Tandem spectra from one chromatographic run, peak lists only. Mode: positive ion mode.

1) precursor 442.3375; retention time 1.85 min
59.0110 42.2,
99.0240 100.0,
100.0640 47.2,
117.0710 34.2,
123.0671 20.7,
152.9511 10.3,
175.0240 11.8,
179.2271 11.5,
197.8780 18.7,
201.0741 25.3,
234.8580 15.6,
285.1280 13.2,
300.9880 10.1,
314.1070 10.0,
319.2140 9.9,
323.1790 10.4,
343.2070 11.1,
353.1660 38.0,
371.0640 11.7,
398.4221 14.7,
406.7950 14.2,
424.2720 16.2

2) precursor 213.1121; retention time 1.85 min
54.9600 57.4,
57.0170 90.2,
68.9690 100.0,
71.0401 29.7,
79.0800 19.9,
81.0910 33.3,
83.1200 33.5,
95.0340 27.8,
97.0670 38.1,
99.0211 83.0,
107.0930 26.1,
119.0940 17.6,
121.1641 29.9,
125.9901 22.8,
136.9700 21.2,
141.0981 29.7,
153.0741 32.7,
156.9730 38.2,
167.1570 18.7,
171.1180 18.7,
185.0300 18.7,
195.1101 25.5

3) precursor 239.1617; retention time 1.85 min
44.9641 55.9,
54.9490 9.7,
56.9730 30.4,
58.9140 10.1,
68.9720 11.2,
73.0210 35.7,
80.9830 10.2,
85.0170 12.0,
89.0770 44.3,
90.9881 67.5,
95.0181 26.1,
105.0461 49.3,
109.0150 24.7,
113.1460 9.8,
119.1030 11.7,
121.0661 9.0,
123.1140 23.3,
133.0790 15.2,
149.0541 13.2,
150.9770 9.3,
163.0121 17.5,
221.0820 100.0

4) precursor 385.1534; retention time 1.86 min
73.0490 23.0,
90.9230 15.6,
148.9850 17.6,
150.9091 11.4,
161.9150 6.7,
166.9970 14.7,
169.0620 14.8,
221.0520 11.9,
223.1290 26.6,
225.0510 59.8,
226.0510 27.5,
227.0930 100.0,
227.8710 7.3,
229.0630 18.7,
239.0910 25.4,
240.2350 9.3,
241.0930 41.4,
283.0530 8.6,
297.1290 12.5,
298.2200 9.1,
299.1581 12.7,
301.1050 23.9

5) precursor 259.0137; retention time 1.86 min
54.9310 38.7,
57.0570 32.8,
71.0960 31.3,
83.0411 35.7,
84.0750 32.2,
95.0760 69.1,
99.0540 49.0,
111.1140 84.3,
121.0151 32.0,
129.0231 94.0,
133.0291 39.4,
146.8370 40.6,
156.9590 34.4,
158.9380 100.0,
161.1041 35.8,
163.0690 31.0,
189.1150 36.9,
203.1511 44.2,
212.8750 48.1,
213.2140 55.5,
215.0360 90.9,
241.0120 36.0

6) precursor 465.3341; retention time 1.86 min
56.9051 20.0,
82.9990 25.2,
89.0201 16.5,
91.1170 21.9,
151.0151 21.1,
152.0530 16.2,
179.1730 42.1,
223.0861 26.7,
298.9220 33.9,
327.0000 18.1,
339.0310 27.6,
342.9160 19.9,
343.9650 31.0,
344.8711 21.2,
360.8260 47.2,
361.1850 36.2,
361.9040 100.0,
391.4271 22.4,
431.0890 31.6,
431.8670 27.4,
432.3360 98.4,
449.8340 18.4

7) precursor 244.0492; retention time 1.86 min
54.9481 70.0,
56.9940 2.3,
72.9220 26.3,
83.0960 100.0,
84.9090 7.1,
109.0860 2.5,
110.9610 3.1,
111.9940 7.7,
115.8971 2.3,
121.1130 4.3,
129.9721 2.9,
131.9281 3.2,
154.8960 2.3,
157.9350 6.6,
159.8940 20.6,
161.8510 2.9,
169.1981 2.7,
170.0071 2.8,
180.1550 3.5,
213.8591 2.9,
215.9131 6.6,
226.1870 10.0

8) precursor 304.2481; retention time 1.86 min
68.9461 100.0,
71.0081 12.6,
80.9960 9.1,
87.9141 7.8,
99.0380 34.5,
101.0460 6.2,
113.0271 39.0,
123.0780 6.1,
127.1200 5.6,
147.0000 5.8,
153.1490 7.7,
167.0100 5.2,
187.0480 5.1,
191.2041 6.3,
199.2511 7.5,
213.2271 6.0,
215.1101 16.1,
258.0421 6.9,
276.2521 5.8,
286.1320 6.9,
286.7341 6.3,
287.1370 12.6

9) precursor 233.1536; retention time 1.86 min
54.9230 35.7,
56.9591 100.0,
58.9950 64.2,
68.9930 38.1,
81.0950 37.6,
92.9510 27.4,
104.9880 63.5,
119.0070 26.3,
121.0190 26.6,
123.0680 28.6,
135.0090 39.4,
145.0161 58.8,
149.0220 28.1,
158.9410 38.1,
163.1081 31.6,
171.1371 19.1,
173.0240 55.6,
175.0300 38.5,
187.2030 31.0,
196.9951 18.9,
205.0781 35.5,
215.0240 94.9

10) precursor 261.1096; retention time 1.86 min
54.8990 40.8,
57.0280 78.4,
80.9421 45.7,
95.0270 37.7,
98.9350 33.6,
107.0531 34.6,
109.0310 29.1,
113.0490 30.6,
114.0790 33.9,
120.8881 52.7,
133.1120 30.8,
134.8840 35.8,
146.9961 32.9,
148.9620 100.0,
159.0481 70.1,
160.0360 38.8,
175.0770 26.9,
187.0470 47.4,
201.1671 38.4,
202.9681 42.7,
219.0060 84.6,
243.0890 61.6

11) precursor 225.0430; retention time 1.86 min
55.0451 100.0,
56.9800 2.0,
72.9741 22.7,
83.0930 62.7,
95.0950 3.4,
109.0831 2.0,
121.1060 3.5,
123.0800 2.9,
209.1110 6.6

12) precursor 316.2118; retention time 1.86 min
54.9810 56.0,
56.9650 100.0,
68.9990 47.0,
70.9800 53.7,
80.9790 91.1,
82.0950 42.8,
85.0871 68.6,
87.0921 38.5,
90.9970 53.3,
95.0650 41.9,
98.9740 40.6,
102.0491 42.8,
111.0790 48.7,
123.1490 71.9,
140.0600 84.4,
149.9540 37.3,
204.0591 43.9,
216.0900 79.5,
225.8780 37.9,
227.2271 72.1,
260.1960 42.1,
262.9190 37.4

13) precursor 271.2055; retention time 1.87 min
54.9800 30.1,
56.9580 44.8,
69.0461 13.4,
71.0231 26.8,
81.0760 14.4,
85.0151 17.2,
88.1010 66.4,
95.0710 16.6,
97.0730 24.4,
99.0130 26.5,
101.0490 13.6,
123.0620 27.9,
130.0810 40.2,
135.1110 31.5,
142.1060 100.0,
159.1271 15.2,
196.9360 13.4,
215.0221 13.0,
228.8010 24.9,
229.1800 46.1,
243.0591 13.7,
252.9070 21.7

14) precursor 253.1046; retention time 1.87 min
56.9580 69.8,
58.9780 18.4,
68.9940 39.3,
71.0070 18.0,
81.0170 30.4,
85.0180 15.6,
95.0660 25.7,
97.0810 22.6,
98.9941 88.6,
107.0041 21.0,
109.0161 20.1,
119.0080 18.2,
123.0470 30.2,
140.9900 68.4,
151.0170 22.8,
165.1550 15.9,
179.1580 33.4,
184.9841 18.7,
193.0251 16.2,
197.1670 100.0,
228.9880 44.2,
235.1600 20.5

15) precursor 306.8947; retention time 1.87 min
54.9431 5.1,
56.9810 4.5,
58.9990 8.2,
64.9710 5.6,
68.9421 6.6,
71.0740 6.3,
80.9811 4.6,
90.9270 34.8,
98.9450 13.1,
121.0630 100.0,
133.0411 4.8,
136.8520 4.9,
148.8190 7.6,
159.0891 8.1,
164.8861 6.3,
213.0060 44.9,
219.9271 6.3,
229.0151 7.1,
234.9450 5.2,
248.9850 6.7,
253.0850 6.1,
289.0960 9.4

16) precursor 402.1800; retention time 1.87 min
57.0210 44.0,
70.9900 69.4,
90.8890 29.0,
149.0261 67.5,
222.0280 33.9,
223.0250 59.7,
223.9801 36.4,
224.9610 32.7,
226.0030 94.8,
226.9890 84.7,
227.8590 59.8,
228.1951 53.5,
228.9190 35.3,
239.1211 52.7,
239.8850 48.0,
240.9101 40.6,
241.2330 35.8,
242.0521 59.4,
297.0460 36.4,
298.0471 100.0,
301.9931 65.5,
387.0970 28.2

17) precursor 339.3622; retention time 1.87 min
56.9690 100.0,
69.0260 34.2,
71.0020 31.5,
83.0320 80.3,
85.0511 33.9,
86.9670 19.3,
91.1201 13.4,
95.0600 17.1,
97.1141 44.0,
111.1031 27.6,
120.9480 25.9,
123.0060 14.6,
137.1731 21.0,
151.0120 13.5,
153.0671 15.5,
154.9621 13.9,
215.1100 12.7,
237.1360 13.2,
279.1521 19.7,
303.1500 14.3,
320.9890 15.5,
321.3650 28.3

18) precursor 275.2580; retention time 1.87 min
57.0360 84.7,
70.9650 100.0,
85.0540 63.2,
91.1081 49.0,
95.0790 38.6,
105.0440 63.2,
108.9621 77.9,
121.1190 91.0,
123.0090 59.6,
133.1201 45.4,
135.1340 72.5,
147.1620 38.1,
155.0491 38.2,
161.1560 37.3,
173.0060 60.4,
177.0380 38.7,
215.1120 50.9,
217.0651 39.0,
229.0800 78.2,
233.0300 55.5,
256.9180 75.0,
257.2881 92.9

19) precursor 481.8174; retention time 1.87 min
138.9290 17.8,
142.9740 18.7,
183.0550 25.0,
254.9180 17.7,
328.8340 20.8,
342.3761 45.1,
373.6780 20.7,
385.7340 35.1,
389.6871 36.8,
407.4731 100.0,
407.9070 27.1,
412.1540 18.1,
413.8650 20.7,
417.9481 17.1,
419.4560 20.5,
425.7200 30.3,
432.0480 19.3,
436.7230 25.3,
437.3170 16.4,
439.2800 27.7,
443.1450 20.8,
463.9460 32.1

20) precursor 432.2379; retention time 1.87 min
89.1030 5.4,
91.0560 9.8,
97.0960 6.8,
99.0421 10.5,
119.0210 100.0,
131.0401 5.9,
133.0361 7.0,
135.0190 51.3,
141.8730 5.7,
147.0001 6.3,
195.1841 6.1,
226.0841 5.0,
234.2970 7.1,
247.9821 6.2,
291.3061 10.0,
296.7170 5.2,
347.7800 6.6,
359.0211 6.4,
361.1801 6.2,
361.7780 5.7,
414.0950 34.2,
415.0741 9.0

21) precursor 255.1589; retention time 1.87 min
54.9330 38.4,
56.9710 100.0,
68.9820 75.9,
71.0290 22.9,
81.0950 23.3,
83.0740 32.9,
84.9370 26.9,
95.0450 49.2,
97.0090 37.4,
98.8911 43.7,
108.9970 38.6,
111.0581 29.3,
114.0500 36.1,
121.1041 26.4,
125.0580 29.5,
137.1790 38.7,
139.1330 33.8,
142.0881 37.6,
158.9861 29.9,
198.9840 33.4,
218.8900 35.3,
237.0790 46.5

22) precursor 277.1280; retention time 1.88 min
56.9850 34.2,
69.0191 10.6,
80.9560 12.6,
96.9960 8.2,
99.0411 13.6,
109.0511 8.4,
119.1060 8.5,
123.1140 9.5,
132.9471 19.8,
137.0620 13.1,
156.9600 35.5,
159.0170 34.3,
161.0040 13.1,
177.0010 8.1,
179.0670 16.6,
183.2090 11.0,
189.1701 9.4,
203.0820 13.0,
217.1301 8.4,
220.9450 32.5,
235.1090 100.0,
259.2650 12.8

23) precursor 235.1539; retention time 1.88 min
54.9961 2.6,
57.0241 100.0,
81.1080 4.7,
93.0081 2.5,
95.0011 7.5,
101.0330 8.4,
107.0241 4.7,
109.0910 3.8,
119.0480 4.9,
121.1401 3.2,
123.0841 8.3,
128.9441 2.7,
135.0860 3.4,
147.0000 4.2,
149.1180 2.8,
155.9990 3.1,
158.9471 3.9,
171.0740 2.9,
175.1501 3.3,
179.0341 85.5,
193.2361 2.6,
217.0770 6.3

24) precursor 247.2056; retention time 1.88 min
56.9200 28.8,
58.9890 26.9,
69.0501 20.4,
70.9760 27.6,
73.0120 20.5,
95.0521 27.3,
99.9970 18.4,
107.0130 21.9,
109.0270 25.9,
116.0280 18.5,
119.1361 22.0,
121.1551 22.8,
122.9430 21.4,
133.0300 27.8,
137.0311 22.2,
149.1890 21.4,
162.8680 22.1,
187.0810 18.4,
201.1330 32.4,
218.9210 18.9,
223.8871 100.0,
229.0650 33.3

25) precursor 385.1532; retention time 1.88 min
56.9770 9.8,
73.0500 4.6,
90.9920 7.4,
101.0120 32.0,
111.1220 53.0,
129.0681 100.0,
146.9591 52.9,
167.9310 5.4,
185.0660 4.8,
223.8780 5.9,
224.8461 5.5,
226.0111 8.6,
226.9810 11.7,
227.9340 7.4,
239.9491 7.2,
241.1901 4.5,
282.1710 4.6,
285.0450 9.5,
302.0030 5.1,
316.0040 5.4,
354.9750 10.9,
371.2251 5.0

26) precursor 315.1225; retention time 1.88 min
54.9931 54.4,
55.9991 15.6,
56.9990 38.2,
69.0400 23.6,
71.0991 36.4,
80.9970 55.3,
82.0020 13.3,
91.0770 100.0,
92.1000 60.1,
93.1190 28.5,
97.1170 25.3,
101.0620 12.8,
111.1350 14.3,
121.0960 57.6,
139.1440 89.4,
148.9930 63.6,
149.9340 24.8,
151.0410 21.7,
185.0690 13.6,
203.0551 83.6,
225.1360 18.0,
226.1510 50.1

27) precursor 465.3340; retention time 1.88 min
72.9440 23.2,
139.0821 23.1,
149.0081 20.1,
178.9950 100.0,
184.1051 14.5,
223.1540 58.3,
227.1020 25.3,
271.8820 15.6,
280.8530 31.9,
316.9770 18.5,
343.1781 30.6,
344.1430 19.0,
346.3440 14.4,
360.9620 33.0,
361.9231 30.3,
362.9430 83.2,
376.2880 21.6,
392.8730 28.9,
399.4730 29.3,
413.1840 14.6,
422.3270 17.9,
433.0701 37.6

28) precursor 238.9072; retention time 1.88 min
44.9230 36.9,
57.0500 10.8,
58.9240 7.8,
68.9670 7.1,
73.0191 27.7,
88.9450 34.8,
90.9201 59.4,
95.0871 11.5,
104.9740 33.0,
109.0591 14.9,
119.0741 12.5,
121.0460 7.9,
123.1060 22.9,
133.0201 12.9,
147.0021 6.3,
149.0701 10.0,
160.9460 6.3,
163.1170 7.4,
178.9711 9.4,
183.0771 6.6,
211.0301 8.4,
221.0641 100.0

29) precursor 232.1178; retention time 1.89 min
56.9030 96.0,
68.9550 56.7,
81.0411 30.8,
85.0070 29.8,
92.9890 40.5,
99.0620 28.2,
101.0461 26.9,
107.1250 28.9,
111.1110 32.3,
121.0860 67.1,
123.0771 29.0,
133.0380 35.2,
135.0200 41.0,
144.8300 30.2,
149.0791 68.6,
158.9770 39.6,
163.1270 31.5,
187.0180 38.6,
191.1270 33.1,
194.8710 32.9,
204.9511 47.8,
215.1850 100.0

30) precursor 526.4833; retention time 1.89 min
82.9460 13.2,
86.9070 6.3,
100.1391 100.0,
101.9570 8.0,
138.8981 5.0,
175.0710 5.4,
184.0840 5.0,
257.1671 6.3,
294.2160 4.6,
296.2990 7.1,
327.0821 7.7,
330.8190 4.7,
384.7650 7.0,
385.2751 5.7,
424.0401 6.5,
430.2761 7.1,
445.2800 6.3,
460.5581 4.5,
473.3621 10.2,
482.3060 5.6,
508.0720 6.0,
517.9280 7.9

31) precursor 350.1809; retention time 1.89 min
55.9370 38.0,
56.9401 43.0,
71.0380 34.6,
72.9810 24.3,
90.9661 24.4,
99.0271 86.7,
133.1261 91.0,
142.9560 70.2,
147.0020 49.3,
148.0130 53.7,
150.0061 23.5,
150.9301 31.8,
164.1421 32.1,
170.9570 100.0,
177.0330 23.8,
206.1830 31.8,
209.0310 54.8,
210.0821 33.1,
228.8421 29.4,
247.2470 29.3,
270.0640 27.4,
315.0171 41.8

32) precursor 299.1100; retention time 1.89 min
81.0490 51.3,
83.0400 40.0,
85.0250 34.9,
90.9770 25.4,
95.0581 31.5,
99.0100 44.1,
101.0690 17.7,
107.0730 17.1,
109.0670 40.3,
111.0110 21.3,
123.1301 20.4,
159.0931 17.6,
184.9561 30.3,
199.1660 18.3,
209.9971 18.1,
211.0131 18.7,
227.1140 25.2,
229.1450 20.1,
253.1911 20.9,
256.9730 28.8,
281.0470 100.0,
282.9990 52.1

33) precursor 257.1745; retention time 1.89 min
56.9711 54.5,
69.0600 20.4,
81.0661 12.4,
84.9851 10.7,
93.0740 11.8,
95.0470 24.3,
97.0571 11.4,
105.0841 14.2,
107.9880 100.0,
108.9441 18.0,
121.9440 13.2,
133.0280 15.3,
135.0740 16.2,
136.0620 49.3,
142.0311 10.8,
159.0740 14.1,
175.1840 13.0,
182.8860 11.6,
187.1690 16.2,
197.1851 12.2,
210.9971 16.4,
215.0831 12.3

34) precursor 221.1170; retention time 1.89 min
56.8991 3.8,
73.0561 100.0,
73.9911 69.7,
86.9340 15.4,
91.0421 90.0,
95.0000 12.1,
95.9550 13.5,
118.8940 3.9,
137.1680 2.8,
139.0860 2.9,
142.9250 6.2,
150.9390 3.7,
161.1110 3.2,
162.0031 9.2,
163.0260 3.9,
176.0820 5.8,
180.1381 8.6,
193.9481 3.1,
202.1220 2.9,
203.8500 24.9,
204.1850 26.1,
208.1370 3.2

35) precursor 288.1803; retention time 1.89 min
70.9901 50.7,
81.0981 61.2,
83.0990 74.5,
84.9821 57.1,
99.0460 70.4,
108.8470 38.4,
111.0871 100.0,
112.1231 67.2,
119.1220 60.9,
123.1230 81.7,
135.1370 54.6,
137.0210 75.1,
139.1780 37.0,
146.1570 41.1,
149.0110 62.9,
176.9831 56.1,
193.1350 33.8,
214.1240 36.9,
217.2010 40.0,
234.9811 74.7,
253.2481 82.8,
270.0110 50.6

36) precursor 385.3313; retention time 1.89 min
72.9570 14.7,
91.0600 14.0,
98.9650 10.7,
129.0501 2.1,
149.0400 15.6,
166.9870 15.7,
221.0800 39.3,
225.0401 100.0,
227.0701 16.0,
229.0690 2.1,
239.0461 51.0,
280.9690 4.0,
295.1390 10.9,
299.0471 26.7,
313.0190 2.6

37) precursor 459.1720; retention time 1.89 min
73.0530 34.3,
90.9910 43.4,
149.0340 96.3,
150.0261 41.8,
167.0410 73.3,
168.0681 41.3,
221.0651 60.6,
221.9990 56.6,
225.0350 91.5,
226.0101 83.5,
228.0441 19.6,
229.2671 16.2,
239.1490 100.0,
240.0930 86.1,
282.0800 22.5,
295.2550 20.1,
296.0690 51.6,
299.1390 99.5,
299.9050 70.8,
300.2210 42.2,
370.0550 33.3,
375.1911 24.5

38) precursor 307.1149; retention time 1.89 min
57.0330 6.8,
58.9630 7.0,
80.8881 5.8,
85.0060 4.3,
90.9840 18.9,
95.0371 4.6,
96.9830 7.6,
105.0161 5.3,
109.1440 9.5,
120.9970 100.0,
134.9830 5.8,
136.9000 10.7,
147.0481 4.6,
149.0941 14.9,
160.9661 6.4,
163.0580 11.8,
177.2200 4.4,
180.9180 6.5,
187.2370 5.5,
213.0341 35.8,
261.0091 7.7,
289.0930 13.2

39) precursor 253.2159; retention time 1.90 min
56.9210 37.7,
69.0621 19.9,
81.0390 16.2,
83.0000 15.5,
85.0940 20.5,
93.0161 16.7,
95.0360 31.7,
97.1100 31.5,
98.9741 94.2,
109.0660 26.8,
121.1420 16.9,
123.0630 36.7,
137.0900 17.1,
140.9921 83.4,
151.0901 15.2,
153.1131 14.1,
179.0400 38.4,
195.0381 15.6,
197.1600 100.0,
207.0621 14.9,
225.0980 14.3,
235.1640 20.4

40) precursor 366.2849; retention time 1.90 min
56.8920 37.0,
58.9190 36.6,
64.8880 11.4,
88.0810 71.0,
99.1370 17.0,
101.0890 100.0,
115.0061 20.9,
116.9310 18.2,
149.0031 18.9,
157.0971 39.7,
164.9620 13.2,
172.8500 12.4,
206.1730 12.9,
210.0891 13.8,
218.1561 19.3,
225.1551 16.7,
246.9750 12.0,
252.2460 11.7,
284.2161 12.2,
310.2401 11.9,
331.0710 22.7,
348.7950 12.7

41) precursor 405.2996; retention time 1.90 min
56.9391 50.3,
70.9760 100.0,
72.9560 44.7,
85.0580 30.7,
149.0890 67.8,
169.0701 44.5,
170.0920 46.3,
210.1151 33.9,
223.0511 83.1,
224.1651 30.6,
224.9400 56.0,
226.1180 70.9,
227.0090 99.3,
228.0090 58.3,
241.1480 81.2,
296.9080 34.3,
297.8200 38.3,
298.1790 86.2,
300.0630 42.5,
301.1850 38.6,
301.8331 80.1,
387.3300 81.2

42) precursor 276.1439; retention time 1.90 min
56.9580 35.7,
58.9471 16.8,
81.0990 22.5,
84.9230 34.3,
94.0001 13.9,
95.0281 30.6,
98.9970 100.0,
115.0991 29.0,
135.0230 21.2,
139.1770 22.6,
160.1780 23.6,
161.9020 12.1,
164.1161 21.2,
198.0130 18.3,
204.0180 18.4,
210.2470 15.7,
216.0270 12.0,
217.1131 38.2,
219.7760 18.5,
222.0470 31.2,
234.2301 21.5,
247.9640 26.2

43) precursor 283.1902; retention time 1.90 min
54.8921 10.9,
57.0160 2.4,
88.0601 36.5,
142.0571 100.0

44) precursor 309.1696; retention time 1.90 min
56.9300 10.9,
58.9061 100.0,
83.0310 2.1,
90.9250 2.6,
113.0500 2.4,
117.1000 5.3,
123.0320 10.3,
128.9411 2.6,
151.0790 3.6,
207.1000 2.5,
291.1970 3.7

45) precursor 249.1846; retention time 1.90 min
56.9100 52.4,
67.0050 32.8,
70.0631 35.3,
78.9250 26.2,
87.0171 25.8,
90.9720 49.4,
97.0200 33.9,
97.8720 23.3,
99.0030 48.6,
101.0360 68.6,
108.0030 22.9,
151.0311 26.3,
158.9541 29.6,
161.1161 35.5,
162.0150 87.5,
176.1500 31.3,
190.1190 22.4,
204.1501 21.9,
222.1810 31.1,
227.0051 33.1,
228.9550 33.2,
232.0540 100.0

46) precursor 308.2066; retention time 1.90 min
56.9050 12.3,
58.9040 12.1,
69.0490 6.1,
71.0660 9.1,
73.0720 9.9,
89.0310 10.4,
90.9290 15.9,
98.9710 9.3,
101.1251 100.0,
114.9600 11.5,
116.9730 10.9,
121.0660 27.9,
121.9100 26.7,
128.9160 8.2,
150.9501 5.6,
213.0160 13.3,
232.0621 7.1,
248.7910 7.9,
249.1200 6.7,
262.0401 7.9,
290.0981 10.9,
291.1670 11.4

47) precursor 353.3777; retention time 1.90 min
56.9631 100.0,
69.0080 29.9,
70.9681 21.7,
83.0361 37.1,
99.0500 60.0,
99.9840 29.8,
121.1610 14.0,
123.0110 17.4,
125.0030 23.4,
127.0920 19.0,
138.9851 14.0,
141.1771 11.2,
195.0590 14.0,
237.2181 12.3,
253.0711 13.1,
260.9310 12.8,
269.0361 14.1,
271.2370 15.3,
288.2291 13.0,
293.0301 15.9,
295.1681 10.8,
335.1060 11.5

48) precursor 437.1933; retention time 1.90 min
83.1151 2.9,
98.9570 18.7,
144.9720 3.9,
198.9200 2.7,
209.9740 3.4,
210.9871 4.7,
211.9501 3.1,
212.8281 4.6,
215.8140 3.0,
220.9860 3.2,
224.9490 3.8,
268.9810 6.3,
277.1801 5.0,
318.8670 5.6,
335.0181 8.1,
345.3470 2.7,
369.0050 4.5,
376.8380 3.0,
419.2730 11.1,
420.1580 4.0,
429.0650 2.7,
437.1880 100.0

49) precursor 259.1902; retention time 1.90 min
54.9060 57.9,
56.9610 11.6,
84.9370 6.7,
95.0840 7.1,
97.9731 9.1,
101.0370 12.8,
111.0670 7.2,
113.0420 100.0,
119.0030 9.9,
123.1020 6.8,
124.9191 8.2,
129.9940 9.4,
143.9071 8.0,
154.9841 10.5,
157.8920 14.8,
162.8070 11.2,
175.9711 8.9,
185.8781 10.6,
198.1020 6.6,
207.1110 14.9,
216.0800 6.7,
218.2630 8.4

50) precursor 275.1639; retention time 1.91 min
54.9300 27.3,
71.0031 53.6,
85.0541 42.0,
105.0230 36.4,
107.0440 27.7,
123.1490 57.4,
135.1311 59.7,
144.9791 44.2,
147.1350 36.1,
148.9450 57.0,
151.1330 36.4,
161.0200 67.0,
175.0541 52.2,
176.1540 32.7,
187.1361 38.4,
196.9810 28.0,
199.1160 36.6,
201.1151 60.5,
216.9981 45.7,
229.0711 96.0,
247.2740 36.6,
257.2811 100.0

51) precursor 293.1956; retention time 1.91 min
56.9750 14.6,
58.9521 38.1,
73.1020 18.0,
87.1031 32.3,
96.8531 18.8,
102.0120 34.3,
110.9730 14.5,
115.1380 39.5,
132.9910 17.5,
133.9190 13.3,
156.9810 71.2,
161.1220 41.6,
164.0190 33.9,
165.1510 16.7,
171.0560 100.0,
181.9960 17.5,
203.0580 32.0,
217.2661 20.2,
220.9921 31.4,
232.9490 15.0,
235.2240 12.4,
277.2321 49.5

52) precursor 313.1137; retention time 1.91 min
54.9370 40.9,
56.9120 5.2,
81.0711 25.3,
91.0201 100.0,
92.0480 55.7,
98.9880 6.4,
148.9830 48.9,
149.9870 23.9,
153.1890 2.3,
225.1510 51.0

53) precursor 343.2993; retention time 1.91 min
54.9510 11.8,
56.9480 11.3,
71.0240 15.5,
72.9611 29.9,
91.0520 42.7,
93.0750 12.5,
99.0940 8.4,
100.0110 8.0,
101.0580 18.8,
105.1240 58.3,
109.0771 11.3,
110.9830 7.5,
115.0560 7.7,
123.0671 9.6,
149.0511 8.8,
163.1170 100.0,
172.9741 7.0,
187.1761 15.8,
202.0791 17.7,
220.0450 43.5,
240.1780 14.8,
325.2940 18.5

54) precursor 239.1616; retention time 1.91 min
56.9700 32.5,
69.1011 14.3,
73.0250 34.8,
74.0360 11.3,
89.0080 19.0,
90.0731 25.6,
90.9240 34.5,
91.8860 14.7,
95.0371 16.7,
109.0851 13.2,
109.9340 14.3,
117.0550 11.7,
123.0751 13.6,
126.9290 16.5,
158.1340 23.1,
165.9590 15.3,
176.1070 17.6,
181.9321 15.8,
187.1891 16.3,
212.0890 20.0,
222.1120 100.0,
223.1610 14.4

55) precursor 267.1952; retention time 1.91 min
54.9341 27.3,
56.9800 7.8,
68.9830 4.2,
70.9950 2.1,
80.9670 5.7,
83.0260 4.7,
85.0290 2.0,
95.1121 2.4,
97.0580 4.2,
99.0650 100.0,
111.1170 3.0,
123.1020 2.7,
149.0380 2.5,
191.1240 2.0,
251.1070 2.1

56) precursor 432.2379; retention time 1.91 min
57.0300 17.0,
71.0400 61.5,
73.0540 6.8,
75.0390 9.5,
85.0350 37.4,
92.9320 7.2,
99.0270 100.0,
119.0771 44.4,
120.0900 23.5,
134.8680 14.9,
135.9770 7.2,
148.9140 44.1,
209.0320 26.0,
210.8940 26.3,
304.1700 17.3,
327.2760 8.7,
347.0570 9.1,
362.9850 12.5,
388.9670 10.8,
405.3330 7.2,
414.8791 7.5,
416.2161 8.9

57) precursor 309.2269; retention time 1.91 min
54.9290 2.2,
56.9740 11.3,
68.9740 3.9,
71.0930 2.2,
73.0420 21.8,
81.0150 2.1,
83.0110 3.1,
91.0950 16.2,
101.0150 3.2,
124.8820 2.0,
135.1690 2.5,
221.0600 86.7,
224.9200 40.9,
227.0740 6.8,
238.9850 100.0,
265.0591 2.8,
293.1541 2.3

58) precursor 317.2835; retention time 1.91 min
70.9980 83.3,
81.0681 98.5,
82.0530 61.3,
83.1031 100.0,
88.9020 41.4,
94.9480 72.0,
107.0160 49.4,
109.0540 87.2,
129.0010 44.3,
148.9380 45.5,
171.1910 42.7,
180.2211 41.1,
186.9131 50.7,
198.8361 52.1,
217.2250 49.3,
227.0561 90.0,
243.1160 56.2,
252.9520 50.8,
281.2750 48.3,
281.9581 48.3,
298.8730 81.7,
299.3160 68.6

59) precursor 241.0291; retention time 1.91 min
54.9120 89.9,
57.0081 99.1,
69.0530 74.4,
81.0860 48.5,
83.0680 93.4,
85.9560 39.0,
95.0300 60.1,
97.0780 77.1,
100.0701 63.2,
105.0670 46.2,
107.1011 37.4,
109.1180 64.6,
111.0861 50.3,
123.1470 37.7,
135.0640 34.5,
141.0061 37.1,
156.9640 47.5,
158.8370 38.0,
196.8400 46.4,
197.1411 100.0,
213.0161 73.9,
223.0770 90.1

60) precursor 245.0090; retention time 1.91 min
54.9351 53.7,
69.0171 15.9,
72.9860 13.8,
81.0480 10.8,
83.0451 45.1,
84.1170 25.4,
86.0531 15.7,
99.0270 54.0,
111.1090 13.5,
133.1320 9.3,
140.0251 10.2,
145.0850 67.1,
159.8910 9.6,
160.9610 55.5,
162.9440 88.1,
189.1020 9.5,
199.0121 10.4,
204.0440 66.3,
217.0540 46.7,
218.9960 24.0,
222.0180 100.0,
227.1530 10.2

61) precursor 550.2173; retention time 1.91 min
148.9820 20.6,
151.0671 28.4,
167.0630 25.6,
220.9721 50.2,
222.0380 65.3,
223.0520 49.9,
224.0480 27.5,
225.0081 80.5,
226.0920 53.3,
227.0641 54.9,
238.9860 96.0,
239.9890 86.0,
241.1040 100.0,
242.0390 45.0,
296.0760 29.5,
297.1200 36.5,
298.2300 29.2,
299.1020 29.7,
300.1171 18.7,
301.1500 20.0,
301.9330 19.5,
372.1240 63.3

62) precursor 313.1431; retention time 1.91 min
54.9421 68.6,
55.9151 19.4,
56.9860 29.9,
68.9680 16.3,
71.0720 28.3,
81.0130 41.1,
82.0560 13.5,
91.1060 100.0,
92.0300 36.9,
93.1020 25.1,
97.0640 18.2,
110.9751 11.5,
121.0191 38.5,
139.1320 61.7,
149.0650 68.8,
150.0331 24.2,
150.9750 24.6,
185.1980 22.5,
203.1700 65.5,
225.0920 32.6,
226.1310 47.1,
227.0421 14.5

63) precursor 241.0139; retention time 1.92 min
56.9770 18.9,
80.9780 12.9,
85.0871 13.0,
86.0300 75.0,
88.0061 26.8,
111.0821 14.5,
114.1460 10.8,
121.0431 18.6,
126.1541 50.4,
137.1440 10.0,
157.9161 100.0,
159.9130 38.6,
160.9490 13.5,
176.0091 23.4,
186.0281 28.4,
199.9210 17.9,
207.1580 16.1,
213.0960 10.6,
213.8540 14.0,
214.2321 15.3,
216.0480 55.4,
224.2290 11.6

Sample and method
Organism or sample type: Homo sapiens
Instrument: Orbitrap Eclipse
Sample: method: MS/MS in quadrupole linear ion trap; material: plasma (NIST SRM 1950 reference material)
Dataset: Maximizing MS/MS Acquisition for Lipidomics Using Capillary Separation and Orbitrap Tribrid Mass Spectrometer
